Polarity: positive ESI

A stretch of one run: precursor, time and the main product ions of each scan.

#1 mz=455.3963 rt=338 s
<pre>
455.3960 <999>;
453.3154 <77>;
453.2764 <53>;
453.2311 <38>;
453.1588 <45>;
438.3791 <75>;
437.3840 <68>;
421.6693 <53>;
420.6612 <104>;
409.1436 <57>;
394.3531 <56>;
392.1765 <39>;
364.6973 <37>;
336.3373 <35>;
326.3098 <107>;
283.2705 <68>;
282.2813 <416>;
281.1848 <42>;
229.1581 <40>;
215.0994 <37>;
208.1378 <40>;
207.1883 <40>;
197.1444 <59>;
197.1236 <37>;
179.0760 <42>;
174.1218 <146>;
158.0886 <40>;
157.0949 <157>;
143.0882 <53>;
138.0301 <40>;
136.1180 <48>;
131.0887 <48>;
127.0890 <38>;
113.0700 <52>;
93.0719 <44>;
80.0524 <48>
</pre>

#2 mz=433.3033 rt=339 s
<pre>
433.3015 <999>;
431.2547 <205>;
426.2354 <126>;
425.7131 <138>;
393.3642 <107>;
353.2513 <103>;
351.3318 <166>;
351.1889 <162>;
350.3206 <225>;
326.3265 <150>;
325.3181 <300>;
320.2927 <99>;
296.8556 <115>;
293.0977 <118>;
290.9828 <111>;
282.2817 <276>;
267.1333 <118>;
243.1792 <99>;
240.2719 <150>;
233.1041 <118>;
227.1201 <99>;
227.0267 <107>;
225.1124 <103>;
218.0649 <99>;
197.9833 <99>;
184.0694 <118>;
182.1239 <99>;
181.1174 <126>;
178.1781 <115>;
175.1175 <103>;
167.1451 <166>;
157.0979 <584>;
129.0597 <146>;
124.9979 <107>;
111.0426 <103>;
109.0996 <146>
</pre>

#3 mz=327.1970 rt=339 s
<pre>
325.6684 <409>;
325.3437 <458>;
325.3188 <426>;
325.2704 <622>;
325.2396 <409>;
318.1675 <475>;
311.1849 <524>;
309.1988 <540>;
305.6810 <426>;
294.0792 <426>;
293.2251 <688>;
289.9110 <426>;
289.2469 <589>;
277.2096 <491>;
269.1457 <458>;
261.1060 <426>;
261.0658 <491>;
254.1994 <360>;
251.1622 <393>;
245.0827 <737>;
241.1137 <606>;
231.0679 <589>;
230.1123 <671>;
228.0826 <557>;
223.1204 <508>;
199.0477 <622>;
189.1657 <442>;
185.0244 <802>;
159.0144 <393>;
149.1313 <377>;
141.0899 <393>;
137.1310 <753>;
124.0396 <426>;
121.1076 <704>;
92.0534 <377>;
91.0545 <999>
</pre>

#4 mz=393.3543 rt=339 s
<pre>
393.3589 <999>;
391.3401 <121>;
391.2335 <93>;
350.3138 <118>;
348.1475 <84>;
347.1960 <136>;
341.2859 <87>;
335.1547 <77>;
313.2199 <71>;
299.2582 <71>;
292.1706 <84>;
289.2451 <80>;
282.2788 <108>;
271.0920 <96>;
264.2295 <71>;
262.1601 <68>;
261.0692 <74>;
254.2001 <105>;
237.2165 <77>;
231.0522 <65>;
212.1356 <80>;
212.1166 <90>;
207.0986 <77>;
197.1347 <74>;
183.1147 <80>;
170.0779 <96>;
161.0051 <130>;
151.0720 <77>;
150.1040 <96>;
143.0794 <84>;
125.0921 <65>;
121.0235 <87>;
113.0678 <118>;
107.0846 <87>;
96.0487 <65>;
86.0936 <77>
</pre>

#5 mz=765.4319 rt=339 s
<pre>
765.4403 <999>;
763.5341 <68>;
763.4041 <288>;
762.4301 <173>;
754.4628 <68>;
753.4695 <78>;
748.4086 <86>;
745.4546 <68>;
740.9487 <68>;
541.2842 <66>;
538.1994 <64>;
528.8287 <62>;
457.2964 <66>;
455.2838 <60>;
402.1401 <68>;
383.2385 <86>;
367.2451 <88>;
359.0847 <78>;
317.2083 <60>;
293.2035 <64>;
285.1882 <64>;
277.2163 <86>;
266.1708 <66>;
236.1838 <66>;
235.1503 <111>;
227.2343 <76>;
227.1251 <94>;
221.1533 <78>;
213.0909 <68>;
199.1256 <68>;
190.9985 <66>;
151.1144 <68>;
133.0911 <155>;
89.0591 <121>;
87.0461 <70>;
81.0633 <62>
</pre>

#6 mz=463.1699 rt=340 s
<pre>
463.1728 <45>;
461.3307 <39>;
461.2937 <67>;
461.2191 <48>;
461.1664 <69>;
460.3621 <37>;
460.1682 <57>;
459.1695 <147>;
458.1658 <845>;
445.2946 <37>;
442.1518 <97>;
441.2034 <37>;
441.1575 <300>;
440.1541 <999>;
438.1573 <128>;
437.3796 <47>;
436.1498 <80>;
435.1488 <290>;
433.1560 <50>;
428.3388 <37>;
422.1411 <113>;
418.1480 <38>;
417.1428 <220>;
401.1651 <43>;
399.1284 <54>;
398.1115 <53>;
397.1173 <176>;
395.0956 <45>;
385.2959 <42>;
381.1367 <51>;
381.1091 <68>;
380.1013 <49>;
295.0079 <55>;
176.9815 <37>;
159.1203 <46>;
145.1020 <63>
</pre>

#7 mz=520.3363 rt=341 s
<pre>
520.3399 <744>;
518.3843 <54>;
518.3068 <93>;
517.3744 <156>;
517.3120 <73>;
512.3171 <29>;
503.3392 <36>;
502.3373 <42>;
487.3461 <27>;
487.0369 <28>;
477.7424 <29>;
406.0807 <27>;
351.2301 <26>;
337.2720 <34>;
327.2063 <25>;
324.1094 <26>;
299.2451 <32>;
293.2092 <39>;
282.2738 <45>;
253.1608 <29>;
243.0601 <25>;
240.1458 <28>;
219.0296 <41>;
218.1059 <30>;
211.1009 <28>;
199.1519 <27>;
185.0742 <62>;
184.0735 <999>;
183.1750 <41>;
177.1111 <31>;
160.9870 <25>;
149.0897 <26>;
124.9995 <106>;
111.0798 <36>;
109.1022 <30>;
89.0560 <47>
</pre>

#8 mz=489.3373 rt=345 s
<pre>
489.3388 <999>;
487.8296 <21>;
487.7570 <21>;
487.3377 <151>;
486.3759 <25>;
471.7711 <25>;
464.1862 <21>;
461.2844 <23>;
455.3388 <29>;
442.1953 <23>;
437.1959 <22>;
419.1797 <131>;
410.3227 <26>;
401.1642 <197>;
387.2596 <32>;
384.1544 <48>;
383.1530 <134>;
380.2603 <21>;
378.7538 <24>;
366.1535 <31>;
365.1475 <66>;
299.1920 <21>;
278.1215 <23>;
277.0038 <42>;
274.2128 <23>;
258.9959 <31>;
225.0872 <27>;
221.1213 <22>;
191.1075 <21>;
190.0726 <29>;
189.1680 <25>;
171.0840 <23>;
159.0811 <21>;
139.1112 <21>;
138.1343 <22>;
121.0984 <27>
</pre>

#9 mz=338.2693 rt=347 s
<pre>
338.2663 <999>;
336.2533 <313>;
332.6791 <313>;
323.3052 <358>;
321.1576 <236>;
319.1971 <175>;
314.1399 <229>;
289.1176 <168>;
287.2210 <297>;
279.1598 <229>;
266.1139 <198>;
263.0822 <191>;
251.0089 <168>;
235.8633 <213>;
228.1144 <206>;
227.0316 <168>;
222.1163 <374>;
219.0787 <175>;
209.1521 <168>;
197.0458 <191>;
196.0541 <206>;
193.1239 <206>;
167.1091 <160>;
163.1143 <168>;
156.0725 <221>;
147.0386 <183>;
143.0811 <191>;
130.0964 <206>;
127.0496 <206>;
123.1169 <198>;
113.0722 <404>;
113.0557 <160>;
107.0869 <213>;
97.0920 <160>;
93.0629 <160>;
89.0584 <198>
</pre>

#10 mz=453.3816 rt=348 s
<pre>
453.3811 <999>;
451.3592 <155>;
451.3253 <91>;
451.2667 <89>;
451.2440 <75>;
436.2607 <78>;
435.7216 <75>;
434.2601 <71>;
417.3065 <103>;
411.2646 <80>;
392.8262 <64>;
392.1884 <69>;
385.1245 <69>;
365.6729 <89>;
345.1441 <66>;
335.2260 <66>;
332.2883 <69>;
283.2842 <133>;
282.2841 <293>;
255.9714 <66>;
247.0249 <69>;
240.1144 <89>;
213.1820 <117>;
207.1350 <101>;
199.1221 <112>;
197.1280 <75>;
181.1289 <64>;
174.1232 <69>;
169.1035 <62>;
157.0978 <112>;
154.0957 <66>;
153.0511 <66>;
136.0798 <73>;
123.0788 <62>;
113.0687 <183>;
89.0571 <82>
</pre>

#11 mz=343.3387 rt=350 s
<pre>
327.3048 <42>;
326.3051 <134>;
283.2835 <193>;
282.2793 <999>;
88.0735 <27>
</pre>

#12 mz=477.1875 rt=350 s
<pre>
473.1941 <107>;
472.1811 <548>;
461.3416 <84>;
458.3420 <193>;
456.2036 <84>;
456.1741 <109>;
455.1693 <189>;
454.1726 <999>;
452.1830 <86>;
450.1743 <105>;
449.1651 <621>;
447.1694 <82>;
436.1665 <118>;
431.1543 <121>;
429.1541 <118>;
415.1471 <84>;
413.1388 <84>;
411.1240 <139>;
409.1142 <89>;
397.1794 <107>;
395.1295 <80>;
394.1263 <100>;
393.1162 <164>;
371.0720 <82>;
282.2804 <80>;
243.1635 <82>;
232.9873 <82>;
210.1424 <80>;
197.1418 <84>;
191.1730 <82>;
171.0915 <109>;
165.0920 <121>;
155.1049 <84>;
145.1019 <91>;
123.1158 <91>;
112.0854 <109>
</pre>

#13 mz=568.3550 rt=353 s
<pre>
568.3519 <999>;
566.3893 <37>;
566.3365 <37>;
566.3057 <53>;
565.8528 <87>;
565.3463 <118>;
565.2935 <70>;
548.8568 <36>;
548.3456 <37>;
523.3911 <23>;
510.2818 <26>;
490.2932 <26>;
378.3514 <26>;
362.9943 <30>;
351.2965 <25>;
322.1231 <23>;
320.1890 <33>;
316.2204 <28>;
313.2766 <29>;
311.1423 <23>;
308.2650 <117>;
307.2617 <364>;
282.2784 <26>;
265.1584 <25>;
233.0703 <48>;
210.1192 <34>;
181.0538 <23>;
177.1136 <39>;
166.0942 <42>;
161.1276 <24>;
144.0764 <24>;
133.0835 <95>;
109.0995 <30>;
99.0425 <26>;
89.0574 <103>;
83.0456 <27>
</pre>

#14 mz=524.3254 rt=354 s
<pre>
524.3240 <999>;
522.8117 <15>;
522.4044 <22>;
522.3191 <43>;
521.8157 <93>;
521.3249 <138>;
507.3710 <14>;
506.3918 <16>;
373.2169 <37>;
363.2515 <12>;
341.3020 <12>;
326.3036 <17>;
325.2766 <13>;
308.2664 <130>;
307.2633 <289>;
263.2360 <18>;
245.2277 <32>;
243.1458 <16>;
233.0635 <13>;
222.1429 <13>;
221.1379 <22>;
188.1018 <37>;
185.0802 <15>;
184.0750 <25>;
177.1130 <52>;
177.0902 <12>;
166.1014 <13>;
156.0748 <18>;
155.0985 <27>;
133.0865 <92>;
121.1019 <15>;
109.0969 <12>;
107.0823 <24>;
95.0843 <14>;
89.0588 <42>;
81.0669 <21>
</pre>

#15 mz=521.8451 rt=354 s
<pre>
520.3417 <999>;
520.2704 <75>;
519.3336 <89>;
519.2708 <50>;
504.8279 <81>;
504.3348 <80>;
496.7623 <55>;
479.1813 <55>;
476.1797 <61>;
475.3019 <55>;
474.1828 <67>;
457.1747 <58>;
456.1741 <78>;
455.1733 <157>;
309.2698 <54>;
307.2626 <735>;
277.0919 <58>;
273.2562 <52>;
263.2382 <81>;
258.1124 <70>;
249.1208 <61>;
225.1030 <100>;
221.1348 <49>;
210.1177 <89>;
209.1137 <59>;
184.0738 <971>;
166.0603 <56>;
156.0736 <78>;
137.1312 <58>;
135.1154 <60>;
133.0873 <125>;
119.0861 <60>;
104.1050 <436>;
95.0824 <49>;
89.0566 <93>;
86.0936 <117>
</pre>

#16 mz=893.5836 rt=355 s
<pre>
893.5833 <999>;
891.6313 <9>;
891.4966 <9>;
890.6318 <19>;
890.5598 <5>;
889.6305 <32>;
779.4798 <14>;
326.2816 <6>;
325.3214 <19>;
308.2679 <14>;
307.2605 <24>;
177.1126 <7>;
133.0868 <6>;
89.0575 <5>
</pre>

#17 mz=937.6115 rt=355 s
<pre>
937.6094 <999>;
934.6586 <29>;
933.6541 <34>;
823.5085 <14>;
639.3442 <8>;
541.2795 <5>;
333.1656 <6>;
325.3265 <11>;
308.2672 <18>;
307.2628 <22>;
123.0773 <6>;
89.0564 <8>
</pre>

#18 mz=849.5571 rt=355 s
<pre>
849.5555 <999>;
847.4960 <9>;
846.5986 <24>;
845.6015 <23>;
736.4709 <7>;
735.4656 <16>;
553.3211 <5>;
551.2998 <13>;
325.3193 <37>;
308.2562 <6>;
307.2624 <12>;
303.1644 <5>
</pre>

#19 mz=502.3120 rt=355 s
<pre>
502.3091 <999>;
500.3607 <53>;
500.3031 <56>;
500.2091 <28>;
499.8009 <75>;
499.3011 <162>;
457.2183 <37>;
456.2035 <139>;
439.1956 <32>;
438.1989 <64>;
434.1935 <40>;
433.1913 <99>;
416.1859 <28>;
415.1821 <100>;
398.1745 <36>;
397.1897 <34>;
379.1637 <42>;
342.2985 <64>;
308.2676 <65>;
307.2660 <298>;
282.2757 <36>;
276.9880 <28>;
276.1587 <28>;
263.2322 <76>;
245.2321 <28>;
240.9891 <42>;
224.1157 <89>;
221.1375 <34>;
207.0580 <28>;
176.1073 <33>;
155.1011 <30>;
147.1228 <29>;
133.0832 <132>;
124.0855 <34>;
89.0594 <99>;
75.0463 <35>
</pre>

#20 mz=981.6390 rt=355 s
<pre>
981.6358 <999>;
979.5454 <11>;
979.4198 <10>;
978.6763 <27>;
977.6880 <98>;
896.2573 <11>;
883.5980 <15>;
869.5458 <14>;
848.7671 <13>;
827.1182 <10>;
811.8900 <10>;
807.4733 <10>;
701.0589 <10>;
641.4405 <10>;
586.3691 <9>;
568.3240 <17>;
518.3344 <15>;
456.1070 <10>;
440.3138 <10>;
403.2943 <13>;
367.0854 <10>;
355.6959 <9>;
355.2045 <11>;
325.3208 <42>;
308.2843 <9>;
308.2581 <10>;
307.2651 <41>;
297.1313 <10>;
271.0967 <10>;
268.1173 <9>;
264.2387 <12>;
258.0392 <10>;
233.1904 <10>;
177.1225 <9>;
115.0767 <10>;
89.0539 <17>
</pre>

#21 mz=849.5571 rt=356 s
<pre>
849.5577 <999>;
848.0226 <7>;
847.6055 <10>;
847.5163 <5>;
847.4735 <6>;
846.6237 <16>;
846.5609 <17>;
845.6042 <29>;
845.4960 <7>;
828.5773 <8>;
736.4656 <5>;
735.4496 <15>;
551.3041 <15>;
326.3257 <5>;
325.3199 <21>;
309.2694 <5>;
308.2649 <10>;
307.2684 <11>;
184.0752 <13>;
89.0584 <8>
</pre>

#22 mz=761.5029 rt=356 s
<pre>
761.5027 <999>;
759.9920 <7>;
759.8628 <8>;
759.5277 <10>;
759.4793 <21>;
759.4464 <21>;
759.4085 <26>;
758.9952 <7>;
758.5569 <8>;
758.4647 <8>;
757.5912 <10>;
757.5491 <15>;
723.5200 <17>;
647.3954 <21>;
615.4267 <7>;
564.3325 <7>;
535.2695 <8>;
522.7027 <7>;
463.2588 <8>;
326.3309 <8>;
325.3186 <7>;
309.1884 <9>;
308.2646 <18>;
307.2649 <24>;
301.2787 <8>;
298.6727 <7>;
293.2109 <9>;
277.2072 <19>;
265.1974 <8>;
188.1068 <8>;
184.0700 <7>;
177.1194 <7>;
135.1158 <7>;
99.0768 <8>;
99.0541 <7>;
89.0581 <9>
</pre>

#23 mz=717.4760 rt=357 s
<pre>
717.4768 <999>;
715.8963 <16>;
715.5140 <31>;
715.4365 <41>;
715.3619 <38>;
714.4957 <17>;
714.4507 <12>;
713.5170 <16>;
708.0593 <11>;
679.4014 <16>;
674.3915 <15>;
653.4447 <13>;
604.3745 <19>;
545.2920 <11>;
535.8032 <13>;
529.3287 <11>;
453.3287 <12>;
421.2527 <13>;
421.2373 <11>;
419.2370 <24>;
419.2005 <11>;
407.1739 <10>;
333.6981 <11>;
326.3232 <11>;
325.3190 <32>;
307.1193 <11>;
301.1876 <10>;
246.2182 <12>;
243.1794 <13>;
222.9868 <13>;
205.0159 <14>;
184.0748 <14>;
157.1469 <14>;
130.0456 <12>;
89.0599 <33>;
80.0479 <12>
</pre>

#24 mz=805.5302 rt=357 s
<pre>
805.5279 <999>;
803.9965 <12>;
803.5026 <21>;
802.5166 <16>;
801.5782 <29>;
801.4791 <13>;
795.4086 <12>;
767.5499 <11>;
692.4248 <15>;
638.8647 <15>;
638.3933 <12>;
638.3607 <11>;
634.8945 <13>;
625.5461 <11>;
579.2797 <10>;
511.3290 <10>;
455.2485 <10>;
445.2691 <11>;
415.1809 <13>;
393.3201 <10>;
376.1063 <13>;
368.2057 <10>;
365.1532 <10>;
326.3321 <10>;
325.3357 <25>;
323.2395 <10>;
319.1872 <11>;
308.2702 <12>;
307.2699 <13>;
246.2261 <11>;
232.1299 <10>;
231.0335 <17>;
184.0724 <24>;
181.0894 <11>;
133.0909 <12>;
111.1149 <16>
</pre>

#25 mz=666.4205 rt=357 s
<pre>
666.4145 <999>;
664.4346 <183>;
663.9355 <276>;
663.4030 <62>;
663.3369 <26>;
656.4268 <29>;
655.9304 <56>;
655.4205 <51>;
647.4372 <27>;
642.8618 <26>;
634.4609 <47>;
633.4615 <37>;
633.4202 <53>;
607.5255 <24>;
552.6469 <26>;
467.2639 <35>;
433.5291 <27>;
433.1741 <34>;
307.2927 <32>;
307.2581 <49>;
303.2119 <27>;
301.2802 <40>;
295.1198 <27>;
287.1876 <30>;
254.1383 <28>;
221.1384 <33>;
210.1184 <41>;
188.1022 <37>;
184.0705 <46>;
177.1118 <141>;
166.0900 <40>;
159.1184 <34>;
144.0717 <29>;
133.0850 <146>;
89.0569 <94>;
80.0570 <29>
</pre>

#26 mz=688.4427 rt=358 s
<pre>
686.4532 <662>;
685.9521 <999>;
685.4265 <334>;
685.3439 <122>;
677.4340 <209>;
671.4139 <170>;
670.8401 <113>;
669.3729 <113>;
653.4181 <134>;
569.6937 <113>;
512.3236 <134>;
507.3034 <116>;
501.3243 <107>;
393.3294 <230>;
353.1953 <152>;
297.0848 <119>;
287.6814 <113>;
243.1510 <203>;
227.1311 <221>;
221.1350 <313>;
189.0433 <113>;
179.1110 <125>;
177.1103 <322>;
174.0997 <140>;
155.1017 <221>;
144.0783 <340>;
133.0853 <343>;
125.0945 <194>;
89.0576 <170>;
87.0430 <125>
</pre>

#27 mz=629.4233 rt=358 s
<pre>
629.4229 <999>;
627.8655 <102>;
627.3722 <194>;
626.4040 <53>;
626.3376 <67>;
618.4038 <54>;
611.4030 <60>;
510.9917 <41>;
509.3201 <57>;
505.2631 <57>;
501.4780 <43>;
457.1421 <49>;
453.3352 <49>;
443.2692 <53>;
397.2416 <48>;
383.3237 <45>;
382.2697 <49>;
333.2895 <41>;
276.1584 <42>;
273.1613 <56>;
254.1489 <63>;
249.0433 <47>;
238.0972 <41>;
215.1080 <48>;
210.1137 <41>;
207.1340 <63>;
185.1385 <41>;
182.0552 <47>;
179.1047 <46>;
177.1122 <118>;
159.1131 <45>;
153.1000 <59>;
134.0870 <43>;
133.0830 <100>;
117.0920 <47>;
89.0577 <68>
</pre>

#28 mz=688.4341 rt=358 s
<pre>
688.4293 <999>;
686.4537 <190>;
686.3822 <22>;
685.9536 <221>;
685.4620 <34>;
685.4208 <86>;
677.4390 <44>;
667.4108 <26>;
509.2942 <25>;
499.3345 <25>;
486.2987 <22>;
445.2881 <22>;
384.7607 <21>;
353.2169 <31>;
335.1638 <22>;
333.1900 <25>;
332.2063 <23>;
316.2225 <29>;
265.1629 <37>;
257.2419 <35>;
227.2000 <26>;
221.1319 <39>;
207.0524 <25>;
182.0573 <21>;
177.1125 <111>;
175.0939 <29>;
168.1055 <25>;
166.0953 <38>;
133.0880 <37>;
123.1183 <26>;
89.0557 <68>;
80.0495 <40>
</pre>

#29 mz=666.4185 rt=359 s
<pre>
666.4159 <999>;
664.5016 <30>;
664.4433 <162>;
663.9418 <247>;
663.4822 <28>;
663.4121 <75>;
663.3329 <44>;
662.9017 <21>;
655.9268 <49>;
655.4344 <26>;
647.4269 <21>;
633.4349 <20>;
617.4053 <20>;
478.3618 <18>;
320.1813 <26>;
309.1897 <19>;
294.2192 <37>;
289.1634 <20>;
254.1441 <37>;
232.1268 <50>;
208.1270 <19>;
199.1276 <36>;
188.1006 <21>;
177.1139 <58>;
168.0959 <19>;
144.0783 <27>;
133.0850 <53>;
125.0549 <22>;
117.0901 <27>;
89.0570 <45>
</pre>

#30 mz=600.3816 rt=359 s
<pre>
600.3772 <999>;
598.8777 <21>;
598.3931 <139>;
598.3231 <17>;
597.8991 <213>;
597.3669 <72>;
589.8818 <21>;
589.3832 <44>;
505.3056 <20>;
479.2913 <21>;
415.2483 <18>;
393.2209 <18>;
357.2260 <18>;
338.2372 <16>;
327.2005 <23>;
310.1902 <25>;
309.1871 <17>;
305.2365 <22>;
294.2116 <46>;
289.1582 <24>;
247.1315 <16>;
243.1525 <49>;
227.1941 <17>;
221.1397 <72>;
210.1206 <23>;
204.0692 <26>;
199.1258 <42>;
188.1030 <30>;
177.1120 <90>;
175.0968 <21>;
133.0854 <117>;
89.0587 <129>;
87.0408 <16>
</pre>

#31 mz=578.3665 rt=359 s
<pre>
578.3647 <999>;
576.3873 <58>;
576.3017 <25>;
575.8836 <83>;
575.3557 <66>;
575.3210 <35>;
567.3733 <27>;
545.4045 <13>;
407.6505 <14>;
329.1616 <13>;
301.2746 <32>;
261.2112 <14>;
243.1513 <40>;
227.1321 <17>;
226.0796 <13>;
221.1382 <65>;
210.1140 <20>;
199.1282 <13>;
190.1214 <20>;
189.0407 <13>;
188.1021 <43>;
177.1118 <112>;
168.1077 <18>;
166.0919 <27>;
155.0996 <18>;
144.0746 <16>;
133.0835 <87>;
131.0698 <20>;
124.0809 <14>;
89.0575 <122>;
85.0988 <40>
</pre>

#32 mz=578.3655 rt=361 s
<pre>
578.3646 <999>;
576.8290 <31>;
576.3795 <89>;
575.8740 <77>;
575.4211 <27>;
575.3517 <102>;
575.2630 <25>;
569.3149 <24>;
567.8710 <61>;
567.3805 <25>;
507.2894 <17>;
494.2948 <17>;
419.2244 <18>;
333.2018 <21>;
316.2267 <16>;
296.1650 <16>;
287.1801 <19>;
265.1592 <17>;
250.1827 <23>;
243.1519 <19>;
232.1284 <53>;
228.2043 <22>;
227.2057 <30>;
221.1374 <77>;
199.1226 <46>;
188.1067 <24>;
178.1162 <21>;
177.1128 <79>;
169.1954 <19>;
155.0994 <18>;
134.0890 <17>;
133.0838 <117>;
111.0730 <19>;
89.0584 <76>;
85.0995 <25>
</pre>

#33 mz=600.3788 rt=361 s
<pre>
600.3777 <999>;
598.3990 <94>;
597.8976 <147>;
597.3685 <33>;
589.8924 <22>;
589.3865 <64>;
579.3041 <20>;
516.8167 <13>;
507.2686 <12>;
429.2450 <15>;
419.2173 <13>;
417.3346 <14>;
386.2280 <15>;
353.2195 <13>;
338.2421 <19>;
317.2094 <17>;
309.1901 <16>;
265.1642 <15>;
254.1441 <29>;
251.0840 <14>;
232.1313 <26>;
227.2009 <27>;
221.1360 <54>;
210.1198 <19>;
199.1242 <68>;
188.1036 <25>;
177.1115 <119>;
155.0976 <23>;
144.0738 <26>;
134.0943 <13>;
133.0851 <127>;
99.1153 <23>;
89.0574 <88>;
85.0991 <30>
</pre>

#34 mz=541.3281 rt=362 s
<pre>
541.3278 <999>;
539.8192 <61>;
539.4215 <16>;
539.3559 <85>;
539.3152 <121>;
538.8223 <101>;
538.3228 <43>;
530.8387 <43>;
530.3359 <27>;
525.3987 <19>;
391.1990 <18>;
371.2255 <16>;
370.2253 <17>;
369.2439 <16>;
327.1965 <17>;
318.1893 <21>;
282.2781 <37>;
249.0408 <26>;
232.1253 <21>;
228.2040 <63>;
227.2007 <452>;
221.1395 <44>;
210.1163 <37>;
188.1025 <53>;
177.1096 <123>;
160.0460 <26>;
138.0298 <25>;
133.0870 <68>;
99.1154 <23>;
89.0575 <84>;
87.0419 <16>;
85.0992 <17>
</pre>

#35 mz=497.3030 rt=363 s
<pre>
497.3011 <999>;
495.4302 <17>;
495.3430 <27>;
495.2881 <93>;
494.7887 <49>;
494.2946 <73>;
486.3115 <27>;
481.3692 <49>;
479.2492 <17>;
472.1737 <21>;
455.3973 <24>;
343.3379 <50>;
326.2070 <18>;
323.2094 <22>;
301.2087 <22>;
284.1792 <17>;
282.2786 <149>;
232.1284 <20>;
228.2023 <61>;
227.2021 <450>;
221.1364 <21>;
210.1120 <19>;
199.1248 <20>;
184.0728 <19>;
177.1111 <46>;
160.0452 <47>;
157.0961 <26>;
155.1036 <19>;
133.0854 <95>;
131.0808 <54>;
97.1002 <16>;
90.0650 <20>;
89.0581 <127>;
85.0986 <44>
</pre>

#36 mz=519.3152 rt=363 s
<pre>
519.3134 <999>;
517.7938 <38>;
517.3737 <213>;
517.3068 <145>;
516.8226 <56>;
516.3471 <35>;
516.3000 <64>;
508.3347 <33>;
481.3329 <27>;
477.1880 <43>;
472.1844 <62>;
455.1674 <42>;
454.1679 <152>;
452.1754 <32>;
449.1677 <102>;
436.1602 <55>;
432.1578 <30>;
431.1533 <115>;
413.1427 <73>;
411.1292 <77>;
395.1342 <35>;
393.1137 <27>;
333.1895 <28>;
254.1433 <31>;
232.1371 <30>;
228.2035 <67>;
227.2008 <460>;
221.1400 <36>;
199.1221 <34>;
188.1034 <41>;
184.0737 <54>;
177.1129 <122>;
171.0988 <33>;
166.0903 <30>;
133.0852 <87>;
89.0572 <96>
</pre>

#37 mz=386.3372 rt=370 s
<pre>
386.3390 <647>;
377.0125 <20>;
370.3176 <33>;
369.3094 <101>;
368.3273 <49>;
367.1954 <23>;
344.3366 <194>;
343.3324 <999>;
327.3007 <27>;
326.3061 <82>;
284.2838 <24>;
283.2834 <107>;
282.2784 <814>;
132.0831 <36>;
131.0804 <444>;
130.0939 <28>;
114.0561 <91>;
113.0694 <69>;
88.0732 <22>
</pre>

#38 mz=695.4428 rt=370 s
<pre>
695.4362 <999>;
693.4741 <834>;
692.9633 <250>;
692.4784 <20>;
692.4319 <52>;
691.9662 <25>;
685.4509 <24>;
684.9695 <44>;
684.4317 <38>;
604.8550 <24>;
529.3213 <20>;
417.2823 <17>;
367.2672 <20>;
334.2560 <27>;
307.2051 <18>;
298.1653 <21>;
289.1659 <18>;
271.1100 <19>;
265.1647 <17>;
227.2325 <18>;
227.1308 <18>;
223.1608 <20>;
221.1362 <64>;
210.1225 <22>;
177.1125 <99>;
133.0874 <118>;
127.1468 <26>;
117.0922 <17>;
111.1161 <18>;
99.1180 <29>;
89.0585 <83>;
87.0417 <19>;
85.0979 <28>
</pre>

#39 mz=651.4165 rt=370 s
<pre>
651.4097 <999>;
649.4428 <479>;
649.3580 <42>;
648.9291 <168>;
648.4083 <66>;
647.7331 <28>;
641.9296 <17>;
640.9202 <24>;
640.4142 <22>;
397.2315 <17>;
312.2456 <19>;
309.2105 <26>;
287.1647 <18>;
269.1104 <16>;
243.1479 <57>;
238.1657 <15>;
223.1395 <15>;
221.1373 <32>;
199.1229 <19>;
190.1177 <20>;
184.0709 <39>;
177.1121 <125>;
175.0840 <22>;
160.0421 <16>;
155.0959 <26>;
146.0905 <17>;
133.0852 <110>;
124.0802 <26>;
122.0732 <15>;
113.1318 <20>;
102.0665 <37>;
99.1149 <21>;
89.0591 <93>;
80.0502 <19>
</pre>

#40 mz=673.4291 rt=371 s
<pre>
673.4252 <999>;
671.4442 <221>;
670.9441 <230>;
670.4789 <21>;
670.4153 <60>;
662.9348 <45>;
662.4330 <30>;
646.8696 <11>;
323.2330 <17>;
323.1553 <11>;
309.1885 <11>;
301.2226 <12>;
287.1610 <12>;
271.2612 <12>;
265.1658 <32>;
243.1538 <24>;
232.1281 <13>;
221.1373 <63>;
210.1191 <13>;
204.0720 <12>;
199.1293 <33>;
183.2069 <13>;
177.1143 <68>;
161.1208 <12>;
155.0987 <15>;
144.0782 <14>;
133.0845 <124>;
102.0656 <11>;
99.1154 <13>;
95.0494 <11>;
89.0567 <50>;
85.0993 <30>
</pre>
